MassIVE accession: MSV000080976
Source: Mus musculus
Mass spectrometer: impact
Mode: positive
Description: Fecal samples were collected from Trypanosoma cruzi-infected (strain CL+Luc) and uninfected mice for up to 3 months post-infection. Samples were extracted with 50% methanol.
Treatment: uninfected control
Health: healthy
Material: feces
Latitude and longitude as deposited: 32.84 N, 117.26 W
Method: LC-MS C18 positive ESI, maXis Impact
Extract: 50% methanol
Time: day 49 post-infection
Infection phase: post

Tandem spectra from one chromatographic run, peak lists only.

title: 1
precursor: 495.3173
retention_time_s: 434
masses: [493.340, 493.304, 478.335, 467.308, 447.255, 389.219, 184.080, 165.093, 155.012, 135.124, 123.120, 109.106, 98.988, 81.076]
heights: [45, 64, 21, 38, 43, 37, 44, 52, 100, 29, 21, 29, 52, 28]

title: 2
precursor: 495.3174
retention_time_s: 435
masses: [493.351, 493.290, 467.308, 390.224, 389.217, 203.111, 184.076, 165.095, 155.014, 149.135, 133.107, 109.105, 104.112, 98.989]
heights: [34, 52, 34, 23, 25, 23, 37, 35, 100, 28, 40, 24, 30, 37]

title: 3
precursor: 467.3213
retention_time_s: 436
masses: [465.302, 319.255, 318.251, 317.246, 207.104, 194.130, 151.077]
heights: [10, 4, 18, 100, 4, 8, 10]

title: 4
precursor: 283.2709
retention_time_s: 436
masses: [235.001, 153.131, 149.136, 139.115, 135.121, 121.105, 109.105, 107.088, 97.105, 97.069, 95.090, 93.074, 83.090, 69.074]
heights: [36, 37, 74, 37, 100, 100, 40, 64, 64, 44, 59, 52, 70, 36]

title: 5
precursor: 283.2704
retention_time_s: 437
masses: [149.136, 139.116, 135.120, 121.104, 111.084, 109.105, 107.090, 97.105, 97.068, 95.090, 93.074, 83.090, 81.074, 69.074]
heights: [62, 35, 100, 88, 37, 46, 74, 49, 71, 67, 61, 44, 45, 39]

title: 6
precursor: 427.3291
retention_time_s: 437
masses: [205.125, 191.110, 177.094, 165.095, 152.082, 151.079, 135.120]
heights: [10, 25, 6, 4, 12, 100, 6]

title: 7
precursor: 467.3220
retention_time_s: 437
masses: [465.299, 318.251, 317.247, 315.229, 194.131, 151.081, 149.098]
heights: [12, 19, 100, 5, 8, 6, 7]

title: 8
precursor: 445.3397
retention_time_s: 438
masses: [205.126, 197.083, 191.109, 177.093, 153.131, 152.082, 151.079, 135.121]
heights: [11, 7, 24, 7, 4, 9, 100, 5]

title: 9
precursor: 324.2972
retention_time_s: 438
masses: [307.265, 306.282, 186.226, 133.105, 123.120, 119.090, 109.105, 107.089, 105.074, 95.090, 93.074, 91.058, 81.075, 67.059]
heights: [38, 95, 23, 28, 24, 19, 59, 23, 19, 100, 27, 23, 82, 19]

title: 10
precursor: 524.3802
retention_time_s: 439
masses: [524.373, 506.362, 185.080, 184.076, 131.075, 125.003, 104.111]
heights: [22, 5, 6, 100, 4, 5, 20]

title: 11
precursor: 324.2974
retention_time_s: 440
masses: [307.270, 306.282, 187.228, 186.225, 184.209, 133.104, 109.105, 107.089, 95.090, 93.074, 81.075, 79.060, 67.059, 62.066]
heights: [11, 30, 8, 100, 11, 11, 20, 12, 39, 16, 36, 9, 13, 9]

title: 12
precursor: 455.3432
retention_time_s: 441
masses: [453.255, 363.288, 205.122, 199.137, 187.150, 185.134, 175.153, 165.094, 151.080, 135.121, 133.100, 123.119, 115.041, 93.074]
heights: [15, 23, 8, 10, 8, 8, 8, 16, 9, 9, 8, 7, 100, 12]

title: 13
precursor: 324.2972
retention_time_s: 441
masses: [306.280, 187.229, 186.225, 184.209, 109.104, 95.090, 81.075]
heights: [8, 6, 100, 12, 4, 9, 7]

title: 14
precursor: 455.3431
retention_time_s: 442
masses: [455.337, 364.290, 363.288, 199.136, 175.149, 165.092, 163.153, 161.135, 151.079, 133.103, 119.089, 115.040, 109.105, 107.089]
heights: [100, 2, 2, 2, 1, 2, 1, 2, 1, 1, 1, 16, 2, 1]

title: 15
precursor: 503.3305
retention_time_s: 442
masses: [501.369, 501.307, 500.377, 468.313, 467.810, 467.309, 171.121, 145.104, 131.074, 129.074, 122.030, 121.105, 118.033, 117.074]
heights: [16, 8, 9, 21, 55, 100, 7, 8, 17, 8, 23, 5, 5, 6]

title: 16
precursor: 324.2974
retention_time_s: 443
masses: [306.280, 187.228, 186.225, 184.209, 133.103, 109.106, 105.074, 95.089, 81.074]
heights: [7, 5, 100, 10, 5, 9, 4, 10, 8]

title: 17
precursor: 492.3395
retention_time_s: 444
masses: [461.272, 449.304, 345.190, 327.183, 205.123, 189.110, 165.094, 163.151, 159.120, 147.120, 133.103, 131.073, 103.079, 85.071]
heights: [16, 27, 23, 20, 23, 19, 24, 18, 15, 15, 17, 100, 19, 15]

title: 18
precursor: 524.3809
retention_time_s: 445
masses: [496.327, 185.079, 184.076, 175.134, 125.002, 104.111, 86.102]
heights: [8, 9, 100, 6, 8, 32, 7]

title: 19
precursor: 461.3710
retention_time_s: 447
masses: [205.126, 191.109, 177.093, 166.096, 165.095, 163.117, 159.121, 151.080, 149.099, 147.122, 135.121, 123.121, 109.105, 95.090]
heights: [16, 10, 6, 12, 100, 7, 4, 6, 13, 6, 7, 5, 8, 5]

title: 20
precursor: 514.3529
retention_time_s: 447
masses: [512.310, 511.300, 506.299, 505.299, 447.261, 389.213, 226.109, 175.137, 175.100, 151.114, 133.089, 121.101, 117.094, 117.057]
heights: [41, 55, 24, 84, 78, 100, 33, 37, 32, 29, 24, 28, 60, 80]

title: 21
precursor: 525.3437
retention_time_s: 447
masses: [506.355, 505.299, 496.839, 496.334, 447.266, 341.312, 185.079, 184.076, 125.005, 117.095, 104.110]
heights: [5, 4, 8, 11, 4, 8, 7, 100, 5, 5, 22]

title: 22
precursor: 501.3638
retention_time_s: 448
masses: [501.357, 499.375, 498.364, 498.327, 467.804, 467.316, 439.289, 175.138, 157.127, 117.095, 99.088, 97.069, 87.049]
heights: [100, 11, 2, 2, 2, 2, 1, 2, 2, 2, 1, 1, 1]

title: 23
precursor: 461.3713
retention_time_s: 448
masses: [426.355, 205.126, 191.108, 177.094, 166.099, 165.094, 163.116, 149.099, 145.105, 133.108, 123.121, 109.106, 107.092, 95.091]
heights: [6, 11, 11, 9, 9, 100, 10, 19, 7, 7, 7, 9, 6, 8]

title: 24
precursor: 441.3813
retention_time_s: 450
masses: [229.198, 203.182, 201.167, 175.152, 163.151, 161.136, 149.136, 147.121, 135.120, 133.105, 121.105, 109.105, 107.089, 95.090]
heights: [90, 82, 59, 65, 100, 70, 87, 63, 88, 62, 63, 67, 64, 86]

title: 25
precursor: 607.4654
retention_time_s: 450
masses: [605.872, 605.375, 338.240, 337.237, 293.212, 166.098, 165.095, 131.074]
heights: [8, 15, 19, 100, 10, 11, 91, 18]

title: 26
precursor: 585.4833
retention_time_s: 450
masses: [583.859, 583.363, 567.464, 297.246, 280.238, 279.235, 261.224, 253.218, 235.208, 147.121, 135.120, 131.073, 123.120, 109.105]
heights: [21, 22, 10, 28, 22, 100, 26, 10, 9, 10, 12, 17, 9, 10]

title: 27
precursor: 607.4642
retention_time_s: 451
masses: [607.456, 605.866, 605.381, 569.360, 338.239, 337.237, 293.210, 263.167, 207.105, 177.132, 175.136, 165.095, 131.075, 117.094]
heights: [100, 3, 6, 3, 4, 27, 4, 2, 2, 3, 3, 17, 7, 2]

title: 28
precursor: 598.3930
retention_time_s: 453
masses: [595.297, 569.381, 562.870, 562.372, 462.274, 361.184, 337.254, 233.177, 175.136, 157.127, 117.095, 108.090, 99.086, 87.049]
heights: [42, 50, 29, 40, 54, 34, 42, 32, 100, 41, 67, 57, 34, 45]

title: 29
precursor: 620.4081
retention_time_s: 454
masses: [591.903, 591.398, 584.390, 558.016, 540.006, 477.993, 455.992, 393.972, 175.135, 165.095, 157.124, 117.094, 108.091, 99.084]
heights: [31, 20, 17, 34, 100, 36, 17, 25, 34, 38, 19, 59, 26, 21]

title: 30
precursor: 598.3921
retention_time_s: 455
masses: [596.461, 595.456, 569.885, 569.380, 535.314, 462.268, 419.224, 361.184, 311.218, 307.225, 175.136, 117.094, 103.045, 99.084]
heights: [39, 100, 18, 14, 11, 26, 14, 13, 16, 11, 24, 28, 14, 13]

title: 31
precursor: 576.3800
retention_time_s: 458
masses: [547.868, 547.369, 433.239, 375.206, 317.158, 313.276, 253.218, 235.210, 217.199, 157.129, 117.094, 108.089, 103.044, 87.050]
heights: [84, 92, 83, 60, 44, 46, 64, 100, 63, 58, 54, 43, 58, 50]

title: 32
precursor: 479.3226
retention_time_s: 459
masses: [462.307, 461.301, 396.262, 395.256, 328.200, 327.196, 297.076, 231.141, 191.110, 187.038, 165.094, 137.099, 135.122, 123.120]
heights: [8, 14, 20, 100, 7, 40, 6, 6, 10, 12, 26, 7, 6, 6]

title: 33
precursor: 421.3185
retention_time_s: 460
masses: [231.142, 205.127, 201.167, 177.095, 175.153, 166.096, 165.095, 159.121, 147.119, 145.103, 135.121, 133.106, 109.106, 107.090]
heights: [8, 17, 12, 9, 9, 11, 100, 10, 16, 8, 9, 15, 12, 13]

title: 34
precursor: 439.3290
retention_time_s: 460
masses: [205.127, 203.182, 177.095, 165.094, 161.137, 147.121, 135.121, 133.105, 123.047, 121.105, 119.090, 109.105, 105.074, 95.090]
heights: [21, 20, 13, 100, 11, 21, 18, 14, 12, 12, 15, 15, 10, 11]

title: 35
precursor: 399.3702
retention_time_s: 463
masses: [397.318, 337.207, 201.165, 175.152, 161.138, 147.120, 135.119, 133.105, 123.050, 109.105, 95.088]
heights: [31, 100, 35, 47, 44, 46, 35, 72, 32, 52, 59]

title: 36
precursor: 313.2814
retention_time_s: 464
masses: [161.136, 149.136, 147.121, 135.120, 133.105, 121.105, 119.090, 109.105, 107.089, 97.106, 95.090, 93.074, 83.090, 81.075]
heights: [29, 29, 40, 47, 43, 53, 29, 72, 43, 33, 100, 34, 45, 66]

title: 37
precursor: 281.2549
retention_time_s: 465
masses: [235.004, 163.151, 147.119, 135.120, 133.104, 121.105, 119.089, 109.105, 107.090, 105.073, 95.090, 93.075, 81.074, 79.059]
heights: [40, 29, 43, 31, 31, 37, 28, 59, 49, 31, 100, 43, 78, 29]

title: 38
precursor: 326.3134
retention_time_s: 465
masses: [310.284, 309.283, 308.296, 149.137, 135.121, 123.120, 121.105, 109.105, 107.089, 97.106, 95.090, 93.074, 83.090, 81.074]
heights: [11, 70, 100, 15, 19, 10, 29, 13, 17, 11, 20, 13, 21, 17]

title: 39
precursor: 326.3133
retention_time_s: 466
masses: [310.284, 309.283, 308.296, 149.137, 135.120, 121.105, 109.105, 107.089, 97.106, 95.090, 93.074, 83.090, 81.075, 67.060]
heights: [13, 63, 100, 11, 27, 30, 21, 21, 15, 38, 28, 26, 25, 12]

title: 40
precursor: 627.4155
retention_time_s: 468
masses: [598.911, 598.400, 593.351, 535.298, 477.269, 419.223, 233.178, 175.137, 157.125, 117.094, 108.091, 103.043, 99.083, 87.048]
heights: [38, 69, 26, 24, 26, 31, 24, 95, 36, 100, 37, 29, 27, 50]

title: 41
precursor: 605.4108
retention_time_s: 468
masses: [576.389, 431.388, 375.203, 233.177, 175.135, 166.097, 165.094, 157.127, 117.095, 115.079, 108.090, 103.042, 99.084, 87.048]
heights: [17, 17, 11, 8, 17, 13, 100, 17, 24, 9, 13, 11, 18, 27]

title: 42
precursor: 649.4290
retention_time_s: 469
masses: [647.414, 646.474, 620.908, 472.388, 471.384, 347.174, 335.257, 233.176, 175.136, 157.124, 157.106, 117.096, 108.090, 103.044]
heights: [68, 23, 36, 37, 100, 34, 33, 24, 65, 31, 22, 80, 34, 22]

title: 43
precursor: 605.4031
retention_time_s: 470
masses: [603.395, 576.884, 576.390, 549.328, 431.391, 375.207, 233.178, 175.137, 165.095, 157.126, 117.096, 115.079, 103.042, 87.048]
heights: [12, 14, 16, 12, 22, 12, 15, 16, 100, 18, 26, 13, 15, 16]

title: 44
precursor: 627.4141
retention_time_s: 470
masses: [624.031, 598.395, 535.305, 477.268, 419.228, 389.247, 361.181, 295.267, 279.236, 175.140, 157.130, 131.074, 117.095, 115.077]
heights: [34, 26, 25, 31, 26, 27, 31, 26, 24, 30, 30, 60, 100, 26]

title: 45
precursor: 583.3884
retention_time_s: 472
masses: [555.372, 554.873, 554.376, 447.259, 389.231, 339.287, 331.170, 175.135, 157.122, 145.091, 131.073, 117.096, 99.085, 87.049]
heights: [25, 100, 66, 18, 33, 29, 18, 35, 22, 62, 26, 65, 19, 26]

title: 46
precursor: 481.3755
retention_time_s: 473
masses: [479.342, 299.062, 281.050, 225.045, 223.066, 187.039, 165.093, 147.121, 123.120]
heights: [100, 47, 20, 58, 38, 23, 30, 25, 22]

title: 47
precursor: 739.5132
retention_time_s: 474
masses: [737.989, 737.486, 477.370, 460.361, 459.359, 364.286, 346.276, 264.145, 263.141, 261.162, 233.168, 120.084, 116.074, 86.101]
heights: [49, 59, 17, 34, 99, 16, 22, 13, 100, 14, 28, 54, 50, 78]

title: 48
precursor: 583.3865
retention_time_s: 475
masses: [555.376, 554.875, 554.369, 545.361, 505.295, 447.257, 389.220, 340.297, 339.286, 331.174, 313.199, 175.137, 145.091, 117.095]
heights: [36, 62, 85, 19, 26, 37, 22, 21, 100, 20, 37, 26, 45, 39]

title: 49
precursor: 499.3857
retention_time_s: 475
masses: [497.662, 497.354, 497.328, 496.314, 119.089]
heights: [23, 100, 97, 34, 23]

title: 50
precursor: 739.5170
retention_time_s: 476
masses: [737.989, 737.488, 460.363, 459.361, 346.276, 264.145, 263.141, 233.170, 175.136, 120.085, 117.094, 116.075, 108.090, 86.101]
heights: [82, 100, 8, 20, 4, 5, 24, 7, 4, 13, 5, 13, 7, 15]

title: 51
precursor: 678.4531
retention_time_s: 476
masses: [676.429, 675.427, 642.933, 642.427, 447.297, 389.254, 347.169, 233.175, 175.137, 157.125, 117.095, 108.090, 103.041, 87.048]
heights: [25, 24, 23, 19, 24, 33, 18, 27, 80, 37, 100, 61, 20, 23]

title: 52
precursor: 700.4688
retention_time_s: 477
masses: [671.953, 355.269, 233.177, 175.137, 157.126, 137.112, 133.087, 117.095, 115.079, 108.090, 103.042, 101.100, 99.085, 87.048]
heights: [22, 20, 38, 82, 39, 23, 20, 100, 20, 33, 27, 21, 30, 26]

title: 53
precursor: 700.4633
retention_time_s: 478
masses: [671.954, 671.444, 565.320, 391.199, 331.212, 233.175, 186.127, 175.137, 157.129, 131.074, 117.095, 115.079, 99.085, 87.048]
heights: [33, 23, 23, 29, 28, 37, 29, 88, 27, 22, 100, 23, 28, 29]

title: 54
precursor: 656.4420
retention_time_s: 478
masses: [627.923, 627.420, 620.920, 620.421, 361.188, 233.177, 175.137, 157.126, 117.095, 115.078, 108.090, 103.042, 99.085, 87.050]
heights: [23, 38, 22, 23, 23, 43, 94, 36, 100, 33, 36, 25, 26, 34]

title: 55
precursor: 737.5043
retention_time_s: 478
masses: [735.480, 700.460, 460.363, 459.359, 371.239, 263.141, 233.174, 175.137, 131.074, 120.084, 117.095, 116.073, 99.084, 86.101]
heights: [26, 28, 33, 93, 27, 100, 70, 69, 28, 56, 68, 38, 27, 79]

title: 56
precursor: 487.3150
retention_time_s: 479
masses: [237.114, 235.099, 231.105, 219.106, 198.086, 197.083, 195.104, 181.088, 151.114, 151.079, 135.121, 123.121, 109.105, 95.089]
heights: [8, 6, 15, 8, 11, 100, 8, 7, 6, 9, 6, 11, 7, 8]

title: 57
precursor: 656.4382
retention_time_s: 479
masses: [651.391, 627.420, 593.351, 477.270, 419.226, 361.185, 233.177, 175.135, 157.127, 117.094, 108.090, 103.043, 99.085, 87.048]
heights: [30, 32, 25, 29, 28, 27, 30, 48, 24, 100, 32, 44, 25, 41]

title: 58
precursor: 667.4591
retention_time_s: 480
masses: [665.495, 665.429, 664.479, 664.417, 579.339, 521.293, 463.252, 405.213, 347.167, 175.137, 157.125, 117.095, 99.085, 87.048]
heights: [100, 24, 28, 38, 31, 26, 26, 34, 24, 43, 24, 57, 28, 23]

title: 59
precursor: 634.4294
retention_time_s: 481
masses: [631.435, 605.910, 605.414, 549.324, 491.282, 433.240, 389.251, 175.137, 157.126, 117.095, 108.091, 103.042, 99.085, 87.048]
heights: [37, 44, 41, 33, 36, 35, 42, 85, 56, 100, 98, 67, 84, 54]

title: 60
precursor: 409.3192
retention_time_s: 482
masses: [205.127, 203.183, 192.112, 191.109, 163.152, 161.138, 152.081, 151.079, 149.136, 147.120, 135.120, 123.084, 109.105, 107.089]
heights: [10, 9, 5, 26, 4, 5, 8, 100, 7, 8, 7, 5, 6, 4]
